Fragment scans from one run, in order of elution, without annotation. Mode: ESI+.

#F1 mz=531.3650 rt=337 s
msms = [
    (69.0718,10),
    (83.0835,10),
    (85.0236,12),
    (85.0982,9),
    (95.0825,21),
    (97.0965,7),
    (105.0669,11),
    (107.0888,7),
    (109.1085,15),
    (111.0855,9),
    (119.0852,11),
    (121.1046,12),
    (130.0853,14),
    (133.1050,10),
    (135.1190,35),
    (136.1222,8),
    (137.1391,8),
    (151.1481,9),
    (153.1295,90),
    (154.1275,39),
    (161.1337,24),
    (163.1510,56),
    (171.1380,50),
    (172.1368,6),
    (179.1430,21),
    (181.1580,100),
    (188.1390,8),
    (197.1434,8),
    (198.1571,14),
    (199.1664,14),
    (269.2368,7),
    (270.1894,7),
    (320.8991,9),
    (454.0095,6),
    (469.3343,8),
    (477.4054,7)
]

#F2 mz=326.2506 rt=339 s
msms = [
    (70.9800,5),
    (94.0618,4),
    (144.0503,6),
    (159.0719,20),
    (160.0731,10),
    (172.0483,11),
    (184.0784,28),
    (190.0343,12),
    (199.1004,5),
    (227.1018,5),
    (231.0668,8),
    (240.1655,4),
    (275.0727,4),
    (285.0674,8),
    (294.2993,4),
    (326.2523,100)
]

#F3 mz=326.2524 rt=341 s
msms = [
    (79.0436,6),
    (146.0229,9),
    (159.0689,37),
    (160.0710,5),
    (163.0280,5),
    (172.0714,20),
    (173.0781,8),
    (184.0721,17),
    (185.0817,32),
    (186.0928,6),
    (187.0999,5),
    (190.0352,14),
    (198.0840,6),
    (200.1267,6),
    (214.1232,6),
    (296.2046,7),
    (326.2499,100)
]

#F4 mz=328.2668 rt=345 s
msms = [
    (97.0148,6),
    (115.0066,7),
    (120.0506,7),
    (144.0502,6),
    (146.0461,7),
    (159.0646,11),
    (160.0710,8),
    (168.0673,5),
    (172.0738,8),
    (173.0494,6),
    (184.0754,19),
    (186.0840,16),
    (191.0263,5),
    (199.1092,8),
    (214.1140,8),
    (269.1843,6),
    (273.1519,9),
    (326.2533,48),
    (328.2657,100)
]

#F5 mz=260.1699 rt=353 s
msms = [
    (146.0634,24),
    (147.0680,23),
    (158.0609,8),
    (159.0722,5),
    (162.0559,7),
    (175.0627,100),
    (176.0723,9),
    (177.0717,7),
    (186.0547,8),
    (188.0742,10),
    (189.0838,6),
    (202.0968,6),
    (214.0762,8),
    (258.1614,6)
]

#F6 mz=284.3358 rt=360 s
msms = [
    (132.0804,5),
    (146.0611,10),
    (147.0643,6),
    (174.0651,5),
    (175.0620,17),
    (184.0777,7),
    (185.0822,5),
    (186.0551,100),
    (188.0724,8),
    (198.0936,8),
    (199.0657,8),
    (200.0716,12),
    (201.0884,4),
    (202.0838,6),
    (214.0914,10),
    (216.1047,7),
    (222.1147,11),
    (226.1032,6),
    (228.1011,4)
]

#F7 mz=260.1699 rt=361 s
msms = [
    (146.0612,15),
    (147.0644,4),
    (162.0526,4),
    (175.0616,64),
    (176.0680,5),
    (177.0718,4),
    (186.0568,13),
    (187.0623,5),
    (188.0162,3),
    (189.0789,4),
    (202.0879,3),
    (258.1506,5),
    (260.1668,100)
]

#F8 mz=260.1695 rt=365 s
msms = [
    (133.0532,6),
    (146.0604,12),
    (147.0722,19),
    (162.0525,10),
    (174.0567,4),
    (175.0621,90),
    (176.0689,6),
    (186.0582,9),
    (188.0745,16),
    (202.0878,6),
    (235.9263,6),
    (256.9544,7),
    (258.1855,4),
    (260.1660,100)
]

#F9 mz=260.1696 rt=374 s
msms = [
    (134.0628,8),
    (146.0616,32),
    (147.0697,11),
    (159.0648,9),
    (160.0793,8),
    (173.0832,13),
    (175.0620,100),
    (175.1522,13),
    (176.0683,12),
    (183.0679,10),
    (186.0593,18),
    (188.0702,46),
    (189.0757,14),
    (242.1452,9),
    (258.1418,14)
]

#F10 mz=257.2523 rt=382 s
msms = [
    (93.0690,18),
    (130.0704,10),
    (146.0613,24),
    (147.0663,34),
    (175.0645,41),
    (186.0555,100),
    (187.0561,13),
    (188.0692,23),
    (201.0744,12),
    (202.0880,12)
]

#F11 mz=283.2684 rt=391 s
msms = [
    (69.0719,14),
    (79.0494,23),
    (111.1099,20),
    (119.0889,13),
    (135.1186,25),
    (139.1132,17),
    (162.0612,14),
    (163.1504,19),
    (170.1024,15),
    (172.0700,22),
    (174.0600,30),
    (175.0609,39),
    (186.0543,100),
    (189.0758,19),
    (196.0989,17),
    (198.0925,49),
    (200.0767,17),
    (201.0750,17),
    (202.0976,17),
    (223.1062,12),
    (226.0984,61)
]

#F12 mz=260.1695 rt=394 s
msms = [
    (146.0519,14),
    (147.0682,22),
    (175.0629,100),
    (176.0702,33),
    (186.0480,9),
    (188.0747,39),
    (202.0787,21),
    (214.0855,15),
    (258.1465,23)
]

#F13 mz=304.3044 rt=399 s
msms = [
    (160.1108,8),
    (176.0721,10),
    (272.1580,5),
    (286.2075,27),
    (287.2223,44),
    (288.2280,8),
    (302.2458,100)
]

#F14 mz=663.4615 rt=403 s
msms = [
    (130.0848,4),
    (251.0523,4),
    (307.1114,7),
    (327.0752,10),
    (328.0856,8),
    (383.1358,31),
    (384.1538,9),
    (439.2009,54),
    (440.2074,13),
    (495.2621,100),
    (496.2718,24),
    (497.2764,14),
    (551.3297,65),
    (552.3265,30),
    (553.3411,5),
    (569.3267,4),
    (607.3904,22),
    (608.3867,18),
    (610.4218,4)
]

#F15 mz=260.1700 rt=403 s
msms = [
    (104.0498,11),
    (132.0404,13),
    (147.0698,26),
    (159.0670,17),
    (162.0606,14),
    (168.1703,11),
    (175.0631,100),
    (176.0699,29),
    (186.0534,18),
    (188.0625,34),
    (189.0751,22),
    (258.1458,10)
]

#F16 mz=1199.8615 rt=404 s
msms = [
    (537.3934,100),
    (538.3958,23),
    (539.3920,10),
    (685.4345,15),
    (686.4355,5)
]

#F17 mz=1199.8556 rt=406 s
msms = [
    (537.3942,100),
    (538.3962,31),
    (539.3954,7),
    (685.4352,12),
    (686.4418,6)
]

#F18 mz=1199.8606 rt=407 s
msms = [
    (537.3936,100),
    (538.3972,28),
    (539.3953,8),
    (685.4338,14),
    (686.4387,5)
]

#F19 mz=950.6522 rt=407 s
msms = [
    (286.1808,100),
    (287.1842,18),
    (288.1959,88),
    (289.2002,12)
]

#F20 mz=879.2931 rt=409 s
msms = [
    (116.0559,11),
    (172.1175,31),
    (286.0321,7),
    (288.0305,4),
    (471.1022,100),
    (472.1087,17),
    (473.0999,50),
    (474.1014,6)
]

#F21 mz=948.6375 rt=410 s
msms = [
    (286.1796,100),
    (287.1853,16),
    (288.1937,68),
    (289.1971,12)
]

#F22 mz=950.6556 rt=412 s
msms = [
    (286.1808,100),
    (287.1851,22),
    (288.1966,71),
    (289.1996,17)
]

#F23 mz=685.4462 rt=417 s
msms = [
    (496.2727,1),
    (609.3970,1),
    (685.4371,100)
]

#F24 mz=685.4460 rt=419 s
msms = [
    (685.4355,100)
]

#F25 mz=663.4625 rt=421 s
msms = [
    (327.0786,13),
    (328.0783,4),
    (383.1404,31),
    (384.1461,5),
    (439.2013,63),
    (440.2077,11),
    (495.2643,100),
    (496.2653,30),
    (497.2698,6),
    (551.3277,93),
    (552.3312,19),
    (553.3394,6),
    (607.3903,30),
    (608.3879,10),
    (663.4531,4)
]

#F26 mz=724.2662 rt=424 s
msms = [
    (683.2302,18),
    (684.2433,5),
    (685.2262,8),
    (685.4376,100),
    (686.4373,34)
]

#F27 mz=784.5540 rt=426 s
msms = [
    (90.9718,4),
    (122.0977,100),
    (123.0994,14),
    (124.0868,19),
    (495.2637,4),
    (507.3140,5),
    (551.3231,7)
]

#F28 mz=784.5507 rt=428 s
msms = [
    (119.0046,5),
    (122.0953,100),
    (123.0928,22),
    (124.0967,6),
    (125.1451,4),
    (383.1421,5),
    (496.2605,4),
    (600.5229,5),
    (607.3798,10),
    (723.4704,5),
    (725.4949,4)
]

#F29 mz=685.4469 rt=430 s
msms = [
    (440.1918,1),
    (496.2547,1),
    (545.4768,1),
    (677.3605,1),
    (685.4376,100)
]

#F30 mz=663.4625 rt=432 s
msms = [
    (147.1347,6),
    (310.0097,4),
    (327.0893,14),
    (364.1607,5),
    (383.1361,35),
    (384.1451,17),
    (439.2043,72),
    (440.2049,11),
    (441.2134,7),
    (495.2683,100),
    (496.2737,37),
    (551.3304,96),
    (552.3433,30),
    (607.4042,23),
    (608.3873,9)
]

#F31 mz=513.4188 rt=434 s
msms = [
    (88.9947,45),
    (94.0678,45),
    (116.0546,48),
    (161.1371,45),
    (172.1140,100),
    (288.0447,42),
    (368.3430,35),
    (441.3719,40),
    (457.2875,47),
    (472.0991,35),
    (472.3900,42),
    (473.1054,33),
    (510.3369,42),
    (511.4063,43)
]

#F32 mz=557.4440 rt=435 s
msms = [
    (233.1639,24),
    (271.1956,25),
    (272.1411,26),
    (274.1743,30),
    (351.1409,30),
    (373.2155,29),
    (375.2130,23),
    (432.1805,34),
    (504.8765,40),
    (537.5266,23),
    (554.3692,100),
    (555.4653,25)
]

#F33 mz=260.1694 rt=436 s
msms = [
    (130.0632,3),
    (144.0424,4),
    (146.0613,7),
    (147.0663,4),
    (148.0710,3),
    (159.0679,16),
    (160.0789,3),
    (174.0526,3),
    (175.0647,41),
    (176.0689,5),
    (177.0634,4),
    (185.0825,4),
    (186.0566,11),
    (187.0648,3),
    (188.0723,10),
    (189.0798,3),
    (190.0846,3),
    (193.9886,3),
    (198.0849,3),
    (200.0634,3),
    (214.1137,3),
    (258.1487,6),
    (260.1667,100)
]

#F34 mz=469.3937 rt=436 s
msms = [
    (85.0763,7),
    (100.0196,8),
    (102.0942,13),
    (116.0556,15),
    (117.0593,7),
    (172.1151,34),
    (173.1331,6),
    (184.1615,9),
    (259.1083,8),
    (286.0361,11),
    (288.0276,5),
    (311.2911,56),
    (312.2005,6),
    (312.3106,16),
    (313.3165,6),
    (328.3216,28),
    (329.3110,13),
    (359.2978,6),
    (368.3517,100),
    (369.3518,46),
    (370.3642,8),
    (382.3336,11),
    (427.3207,4),
    (465.3098,5)
]

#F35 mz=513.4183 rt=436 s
msms = [
    (116.0546,28),
    (149.1355,14),
    (172.1154,100),
    (176.0386,15),
    (258.1617,17),
    (311.2921,14),
    (316.2228,22),
    (368.3468,17),
    (397.2833,16),
    (471.2962,20),
    (488.3714,16),
    (510.3336,18),
    (511.3267,17),
    (511.5339,14)
]

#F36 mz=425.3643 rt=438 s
msms = [
    (178.1681,8),
    (227.1786,10),
    (338.2144,9),
    (347.3536,10),
    (391.2527,6),
    (392.2816,10),
    (393.2669,11),
    (407.2851,7),
    (423.2046,9),
    (423.3262,100),
    (423.4795,7)
]

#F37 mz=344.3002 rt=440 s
msms = [
    (186.0805,13),
    (188.0769,9),
    (189.1098,11),
    (205.1434,11),
    (216.1324,13),
    (230.1523,14),
    (231.1529,10),
    (232.1618,26),
    (244.1703,14),
    (245.1785,9),
    (286.2186,20),
    (301.2269,19),
    (314.2563,15),
    (315.2527,9),
    (325.2281,14),
    (328.2644,100),
    (329.2740,36),
    (341.4141,12),
    (342.2488,14)
]

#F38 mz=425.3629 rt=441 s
msms = [
    (138.0620,8),
    (173.1074,7),
    (221.0421,8),
    (258.0483,6),
    (258.1507,8),
    (303.2770,5),
    (393.2723,8),
    (407.2986,17),
    (422.3711,6),
    (423.3239,100)
]

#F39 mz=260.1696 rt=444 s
msms = [
    (116.0479,5),
    (146.0606,21),
    (147.0674,11),
    (158.0635,6),
    (175.0623,100),
    (176.0679,13),
    (177.0551,5),
    (186.0550,31),
    (188.0712,33),
    (189.0755,6),
    (203.0862,5),
    (258.1473,13)
]

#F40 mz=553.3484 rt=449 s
msms = [
    (90.9777,5),
    (108.0799,7),
    (270.1881,6),
    (286.1863,8),
    (289.2026,5),
    (298.3511,21),
    (299.3390,6),
    (366.1921,7),
    (386.1558,5),
    (399.1902,5),
    (411.3155,5),
    (441.2139,20),
    (442.2073,7),
    (497.2755,100),
    (498.2760,45),
    (499.2749,20),
    (500.9728,5),
    (515.2789,9),
    (517.3251,6),
    (550.4669,8),
    (550.6325,97),
    (551.4169,6),
    (551.6304,39),
    (553.3444,7)
]

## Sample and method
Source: Pseudomonas aeruginosa
MS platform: microTOF LC
Run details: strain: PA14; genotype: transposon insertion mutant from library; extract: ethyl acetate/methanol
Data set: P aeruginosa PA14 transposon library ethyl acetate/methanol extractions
